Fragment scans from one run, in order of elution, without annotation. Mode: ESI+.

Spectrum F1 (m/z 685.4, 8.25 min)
685.4:100

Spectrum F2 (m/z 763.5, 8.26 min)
685.4:100 686.4:45 687.4:10

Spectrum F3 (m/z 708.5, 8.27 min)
209.0:2 209.9:2 269.0:2 439.2:9 495.3:73 496.3:21 497.3:3 551.3:97 552.3:32 553.3:5 607.4:100 608.4:54 609.4:11 663.5:70 664.5:32 665.5:5 705.4:2 708.5:5

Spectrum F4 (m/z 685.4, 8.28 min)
685.4:100

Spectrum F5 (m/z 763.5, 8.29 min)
685.4:100 686.4:46 687.4:11

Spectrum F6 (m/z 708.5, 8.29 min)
337.1:2 439.2:12 440.2:4 495.3:73 496.3:22 497.3:4 551.3:86 552.3:36 553.3:8 607.4:100 608.4:39 609.4:7 663.5:91 664.5:29 665.5:7 666.5:3 705.5:3 708.5:3

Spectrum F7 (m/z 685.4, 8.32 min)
685.4:100

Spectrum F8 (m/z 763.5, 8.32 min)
685.4:100 686.4:48 687.4:12

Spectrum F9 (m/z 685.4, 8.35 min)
685.4:100

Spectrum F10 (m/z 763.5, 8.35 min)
685.4:100 686.4:46 687.4:12

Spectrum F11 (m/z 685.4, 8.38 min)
685.4:100

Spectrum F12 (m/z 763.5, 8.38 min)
685.4:100 686.4:47 687.4:11

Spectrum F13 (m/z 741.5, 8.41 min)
80.9:3 439.2:14 440.2:5 495.3:56 496.3:20 497.3:4 551.3:86 552.3:36 553.3:6 607.4:100 608.4:43 609.4:9 663.5:73 664.5:33 665.5:8 685.4:71 686.4:28 687.4:3

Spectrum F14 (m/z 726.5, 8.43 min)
685.4:100 686.4:47 687.4:11

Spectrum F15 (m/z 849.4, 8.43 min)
104.9:3 187.0:4 685.4:100 686.4:42 687.4:12

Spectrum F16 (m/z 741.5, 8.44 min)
80.9:5 439.2:9 440.2:4 495.3:85 496.3:24 497.3:6 551.3:100 552.3:37 553.3:12 607.4:80 608.4:44 609.4:17 663.5:64 664.5:31 665.5:8 685.4:76 686.4:32 687.4:5

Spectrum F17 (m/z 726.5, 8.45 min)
685.4:100 686.4:47 687.4:11

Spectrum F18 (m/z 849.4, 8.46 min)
187.0:4 685.4:100 686.4:51 687.4:15 688.5:2

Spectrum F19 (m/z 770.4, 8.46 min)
104.9:2 685.4:100 686.4:59 687.4:18 688.5:4 689.5:2

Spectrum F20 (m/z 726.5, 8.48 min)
685.4:100 686.4:48 687.4:11

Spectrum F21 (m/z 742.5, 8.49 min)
80.9:7 439.2:17 495.3:69 496.3:25 551.3:87 552.3:4 552.3:16 553.3:5 607.4:100 608.4:54 609.4:10 663.5:56 664.5:25 665.4:5 685.4:80 686.4:40 687.4:3 703.4:3

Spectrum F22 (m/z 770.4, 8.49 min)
685.4:100 686.4:45 687.4:18 688.5:6 689.5:2

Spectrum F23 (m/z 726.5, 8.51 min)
685.4:100 686.4:48 687.4:11

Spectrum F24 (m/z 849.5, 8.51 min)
104.9:8 187.0:4 237.1:3 685.4:100 686.4:55 687.4:15

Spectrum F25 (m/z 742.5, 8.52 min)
80.9:8 82.9:6 439.2:11 495.3:46 496.3:18 551.3:69 552.3:30 553.3:8 607.4:93 608.4:36 609.4:6 663.5:70 664.5:25 665.5:9 685.4:100 686.4:41 687.4:6 703.4:5

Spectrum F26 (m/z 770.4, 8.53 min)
104.9:2 685.4:100 686.4:58 687.4:21 688.5:4 703.4:3

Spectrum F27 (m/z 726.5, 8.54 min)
685.4:100 686.4:47 687.4:11

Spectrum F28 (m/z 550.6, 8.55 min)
104.9:3 207.1:4 295.1:3 381.2:3 491.3:4 493.3:3 550.6:100

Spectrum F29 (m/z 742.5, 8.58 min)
175.0:5 439.2:18 495.3:55 496.3:20 551.3:90 552.3:24 553.3:10 554.3:6 607.4:90 608.4:28 609.4:13 663.5:68 664.5:34 665.5:9 685.4:100 686.4:34 687.5:8 703.4:11

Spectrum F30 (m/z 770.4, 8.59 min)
104.9:3 685.4:100 686.4:56 687.4:20 688.5:6 703.5:3 767.4:2

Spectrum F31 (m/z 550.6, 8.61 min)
123.0:2 125.0:3 179.0:2 197.1:4 207.1:2 209.1:3 223.1:3 547.4:2 550.3:3 550.6:100

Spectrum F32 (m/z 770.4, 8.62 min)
105.0:6 107.9:3 685.4:100 686.4:66 687.4:10 689.5:3 767.7:4

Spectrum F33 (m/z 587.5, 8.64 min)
175.0:3 197.1:5 237.1:3 349.0:2 561.9:3 579.9:3 580.0:3 585.5:5 585.5:2 587.3:3 587.4:4 587.5:5 587.5:100

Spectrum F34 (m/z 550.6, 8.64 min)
123.0:3 184.9:4 193.1:2 195.1:2 253.1:2 275.1:3 519.2:2 548.6:2 550.3:2 550.6:100

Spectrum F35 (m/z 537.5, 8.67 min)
121.0:4 163.0:3 179.0:3 181.1:3 193.1:3 262.2:5 264.2:9 281.3:11 282.3:100 283.3:16 284.3:5 297.1:5 299.3:34 300.3:4 445.3:3 537.3:3 537.4:3 537.5:3

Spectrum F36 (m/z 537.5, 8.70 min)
104.9:10 199.0:3 221.1:3 262.2:13 264.2:5 281.3:20 282.3:100 283.3:14 299.3:33 300.3:8 351.2:3 407.2:4 535.3:3 537.5:6

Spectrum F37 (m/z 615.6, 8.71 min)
133.0:9 137.0:7 139.0:6 197.1:6 253.1:7 305.0:6 310.2:6 313.1:6 327.1:7 559.5:50 560.5:17 613.6:11 615.3:7 615.4:7 615.6:100

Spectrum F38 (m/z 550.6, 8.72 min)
163.0:2 209.1:4 237.1:3 241.0:2 249.1:2 295.1:3 298.3:5 305.2:2 337.1:2 351.2:2 433.3:2 491.4:2 547.4:2 550.3:3 550.5:3 550.6:100

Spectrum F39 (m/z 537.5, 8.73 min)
137.0:7 163.0:6 256.2:6 262.2:20 264.2:11 265.1:6 281.3:19 282.3:100 283.3:21 299.3:16 300.3:7 311.3:5 323.1:5 379.2:5 535.3:5 535.4:6 537.6:5

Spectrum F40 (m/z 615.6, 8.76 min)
123.0:5 132.9:8 193.1:4 195.1:4 197.1:11 269.1:4 311.1:4 349.2:4 351.2:3 559.5:10 612.5:5 613.3:4 613.4:5 613.5:7 613.6:9 615.5:6 615.6:100

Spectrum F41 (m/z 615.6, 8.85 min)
132.9:2 219.0:2 261.1:2 267.1:2 295.1:2 311.1:3 557.5:2 559.5:7 566.9:2 613.3:2 613.5:2 615.4:2 615.5:3 615.5:3 615.6:100 615.9:2

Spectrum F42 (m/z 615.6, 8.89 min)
104.9:3 120.9:2 175.0:2 187.0:4 195.1:3 283.3:2 309.2:3 323.1:2 337.1:2 559.5:6 612.5:2 613.6:4 615.3:2 615.4:2 615.4:5 615.6:100

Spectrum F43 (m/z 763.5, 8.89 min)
100.1:7 102.1:7 104.9:3 133.0:2 237.1:4 269.1:2 685.4:3 685.4:100 686.4:44 687.4:13 688.4:3 723.0:2 761.6:3

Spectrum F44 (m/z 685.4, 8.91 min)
685.3:1 685.4:100

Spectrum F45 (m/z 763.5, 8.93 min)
100.1:5 102.1:4 685.4:100 686.4:48 687.4:14 761.4:3 763.7:3

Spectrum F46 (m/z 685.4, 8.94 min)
685.4:100

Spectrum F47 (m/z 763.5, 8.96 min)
100.1:4 179.0:3 351.2:2 353.1:2 385.2:2 551.3:2 685.4:100 686.4:45 687.5:10 703.5:2

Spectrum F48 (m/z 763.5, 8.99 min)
100.1:5 102.1:3 255.1:3 269.0:2 345.1:2 407.2:2 685.4:100 686.4:2 686.4:46 687.4:13 688.5:3 703.4:3 763.7:3

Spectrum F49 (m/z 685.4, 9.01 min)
685.4:100

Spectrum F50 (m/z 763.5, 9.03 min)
102.1:5 183.0:2 187.0:3 235.1:3 437.2:2 587.6:2 607.4:3 664.5:2 685.4:100 686.4:44 687.4:14 688.5:2 703.5:4 763.6:2

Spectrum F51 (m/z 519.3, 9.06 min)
93.1:4 104.9:7 124.0:3 176.0:5 184.9:7 187.0:3 197.1:3 221.1:3 267.1:3 287.1:3 335.1:3 405.2:3 463.2:4 517.3:4 517.4:7 519.3:100 519.4:4

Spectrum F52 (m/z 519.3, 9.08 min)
104.9:5 132.9:2 181.1:2 184.9:2 263.2:2 437.2:3 517.2:3 517.4:4 519.2:2 519.3:100

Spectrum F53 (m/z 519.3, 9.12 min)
104.9:10 162.0:2 184.9:6 187.0:6 197.0:2 357.1:2 438.2:2 516.4:3 517.3:5 517.4:3 519.3:100 519.4:3

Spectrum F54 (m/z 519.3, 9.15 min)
104.9:8 184.9:7 186.9:2 187.0:3 237.1:2 259.1:2 266.9:2 517.4:5 519.3:100 519.3:4

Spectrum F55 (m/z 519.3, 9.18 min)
64.9:3 71.9:3 104.9:7 182.9:2 184.9:15 187.0:7 255.1:2 377.2:2 517.4:3 519.3:100

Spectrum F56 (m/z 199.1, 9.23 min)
131.0:4 157.0:10 158.0:6 184.0:100 185.0:8 199.1:87

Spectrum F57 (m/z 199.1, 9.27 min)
129.0:6 131.0:3 140.9:3 157.0:10 158.0:8 184.0:87 185.0:12 199.1:100

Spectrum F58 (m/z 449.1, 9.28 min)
107.9:3 184.9:15 242.8:4 287.0:100 288.0:18 447.3:3

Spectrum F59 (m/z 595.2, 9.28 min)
80.9:5 184.9:7 196.8:4 198.8:5 242.8:17 254.8:3 284.8:2 287.0:100 288.0:24 289.0:4 300.8:4 302.8:2 310.3:3 318.9:5 360.7:2 481.9:3 519.2:4 565.9:3

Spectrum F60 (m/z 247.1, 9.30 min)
83.0:7 107.0:7 124.0:100 125.1:10 148.1:20 149.1:3 165.1:6

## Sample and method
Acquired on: impact HD
Preparation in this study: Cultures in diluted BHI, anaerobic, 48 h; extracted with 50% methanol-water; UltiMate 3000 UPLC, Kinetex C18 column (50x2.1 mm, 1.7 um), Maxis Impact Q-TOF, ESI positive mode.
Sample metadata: run type: standard; material: chemical mixture standard (5 uM)
Data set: Human Gut Bacteria Pilot Biotransformation
MassIVE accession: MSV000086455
